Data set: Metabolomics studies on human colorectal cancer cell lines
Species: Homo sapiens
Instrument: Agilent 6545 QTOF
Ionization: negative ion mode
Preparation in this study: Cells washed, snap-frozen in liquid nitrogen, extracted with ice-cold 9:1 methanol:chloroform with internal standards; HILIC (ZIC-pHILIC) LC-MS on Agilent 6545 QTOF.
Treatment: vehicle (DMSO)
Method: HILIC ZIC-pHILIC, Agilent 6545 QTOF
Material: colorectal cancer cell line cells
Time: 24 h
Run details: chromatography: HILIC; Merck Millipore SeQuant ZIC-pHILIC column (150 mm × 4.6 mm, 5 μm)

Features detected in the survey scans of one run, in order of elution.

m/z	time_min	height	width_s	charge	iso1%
796.787	28.74	6.3e3	4	1	67
594.772	28.74	6.3e3	4	-	-
637.785	28.74	5.9e3	4	-	-
491.854	28.74	5.8e3	5	-	-
380.926	28.74	5.7e3	4	-	-
874.764	28.74	5.5e3	4	1	56
691.818	28.74	5.4e3	4	-	-
734.774	28.74	5.3e3	4	1	57
751.787	28.74	5.3e3	4	-	-
855.758	28.74	5.2e3	3	-	-
759.769	28.74	5.1e3	4	-	-
559.809	28.74	5.0e3	3	-	-
698.803	28.74	4.9e3	3	-	-
830.764	28.74	4.9e3	3	-	-
960.727	28.74	4.7e3	3	1	67
516.853	28.74	4.7e3	4	-	-
613.838	28.74	4.4e3	3	-	-
78.978	28.74	4.4e3	9	-	-
665.827	28.74	4.4e3	5	-	-
561.854	28.74	4.3e3	4	-	-
838.746	28.74	4.3e3	3	-	-
260.937	28.74	4.2e3	5	-	-
717.810	28.74	4.2e3	3	-	-
576.823	28.74	4.1e3	3	-	-
934.733	28.74	4.1e3	3	-	-
795.787	28.74	4.1e3	3	-	-
448.846	28.74	4.0e3	4	-	-
848.771	28.74	4.0e3	3	-	-
77.981	28.74	4.0e3	7	-	-
639.823	28.74	3.9e3	3	-	-
620.828	28.74	3.8e3	4	-	-
647.819	28.74	3.8e3	4	-	-
379.930	28.74	3.6e3	7	-	-
986.722	28.74	3.5e3	3	-	-
959.728	28.74	3.4e3	3	-	-
769.796	28.74	3.4e3	3	-	-
900.758	28.74	3.3e3	3	-	-
864.739	28.74	3.3e3	3	-	-
509.870	28.74	3.3e3	4	-	-
492.797	28.74	3.2e3	3	-	-
822.778	28.74	3.0e3	4	-	-
776.780	28.74	2.9e3	3	-	-
829.767	28.74	2.9e3	3	-	-
438.878	28.74	2.7e3	4	-	-
317.891	28.74	2.7e3	3	-	-
276.880	28.74	2.6e3	4	-	-
708.783	28.74	2.6e3	3	-	-
605.848	28.74	2.5e3	3	-	-
942.718	28.74	2.5e3	3	-	-
200.952	28.74	2.1e3	11	-	-
302.927	28.76	7.8e3	9	-	-
197.957	28.76	7.7e3	11	-	-
234.939	28.76	7.4e3	7	-	-
803.775	28.76	6.6e3	3	-	-
604.812	28.76	6.1e3	5	1	62
725.797	28.76	5.1e3	4	-	-
210.901	28.76	4.4e3	6	-	-
603.815	28.76	4.4e3	4	-	-
197.975	28.76	4.2e3	7	-	-
288.877	28.76	4.2e3	6	-	-
908.743	28.76	4.1e3	4	1	61
275.880	28.76	4.0e3	4	-	-
604.838	28.76	3.8e3	3	-	-
907.748	28.76	3.6e3	3	-	-
483.880	28.76	3.4e3	7	-	-
199.954	28.76	3.4e3	16	-	-
178.927	28.76	3.4e3	3	-	-
302.948	28.76	3.3e3	11	-	-
743.799	28.76	3.1e3	3	-	-
562.802	28.76	2.9e3	3	-	-
802.776	28.76	2.8e3	3	-	-
288.900	28.76	2.6e3	3	-	-
178.911	28.77	7.0e3	5	-	-
100.934	28.77	6.9e3	6	-	-
214.914	28.77	6.6e3	5	-	-
132.923	28.77	5.8e3	7	-	-
137.954	28.77	4.5e3	24	-	-
786.762	28.77	3.2e3	3	-	-
100.946	28.77	3.1e3	7	-	-
132.938	28.77	2.6e3	5	-	-
248.100	28.77	2.3e3	3	-	-
115.934	28.78	6.0e3	6	-	-
301.931	28.78	3.7e3	14	-	-
248.079	28.78	3.6e3	8	-	-
251.048	28.78	3.3e3	23	-	-
241.983	28.78	2.9e3	14	-	-
288.948	28.78	2.8e3	22	-	-
98.956	28.78	2.0e3	3	-	-
1047.902	28.79	6.3e3	8	-	-
434.121	28.79	4.8e3	14	-	-
163.988	28.79	4.7e3	49	-	-
541.474	28.79	3.4e3	18	-	-
86.012	28.79	2.2e3	5	-	-
346.933	28.79	1.9e3	5	-	-
242.979	28.81	6.2e3	19	-	-
241.964	28.81	5.1e3	12	-	-
109.942	28.86	3.2e3	10	-	-
183.012	28.87	2.0e3	9	-	-
250.977	28.88	3.9e3	36	-	-
441.894	28.88	2.0e3	6	-	-
